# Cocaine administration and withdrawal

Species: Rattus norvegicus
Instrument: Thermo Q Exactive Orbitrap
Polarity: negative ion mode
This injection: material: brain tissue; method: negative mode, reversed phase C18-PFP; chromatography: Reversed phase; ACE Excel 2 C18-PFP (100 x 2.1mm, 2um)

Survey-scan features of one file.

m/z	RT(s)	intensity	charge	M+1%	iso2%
382.2	315	1.1e4	-	-	-
671.3	315	1.0e4	-	-	-
524.2	315	9.5e3	-	-	-
825.5	315	9.1e3	-	-	-
753.5	315	8.5e3	-	-	-
818.6	315	8.0e3	-	-	-
868.6	315	7.4e3	-	-	-
917.7	315	7.1e3	-	-	-
485.6	315	6.8e3	-	-	-
821.7	315	3.8e4	-	-	-
847.3	315	2.6e4	-	-	-
898.0	315	2.5e4	1	47	-
837.5	315	2.1e4	-	-	-
472.3	315	1.8e4	-	-	-
983.2	315	1.8e4	-	-	-
486.2	315	1.3e4	-	-	-
773.5	315	1.3e4	-	-	-
610.4	315	9.8e3	-	-	-
467.2	315	9.8e3	-	-	-
976.1	315	9.8e3	-	-	-
977.7	315	9.6e3	-	-	-
701.9	315	9.3e3	-	-	-
207.1	315	9.1e3	-	-	-
620.7	315	7.2e3	-	-	-
735.6	315	6.1e3	-	-	-
321.2	316	3.2e4	-	-	-
564.8	316	2.4e4	-	-	-
341.4	316	2.2e4	-	-	-
832.4	316	2.1e4	-	-	-
320.3	316	1.9e4	-	-	-
317.3	316	1.8e4	-	-	-
825.1	316	1.7e4	-	-	-
409.4	316	1.6e4	-	-	-
992.3	316	1.5e4	-	-	-
567.4	316	1.5e4	-	-	-
938.3	316	1.4e4	-	-	-
973.4	316	1.4e4	-	-	-
413.5	316	1.2e4	-	-	-
411.4	316	1.2e4	-	-	-
588.6	316	9.4e3	-	-	-
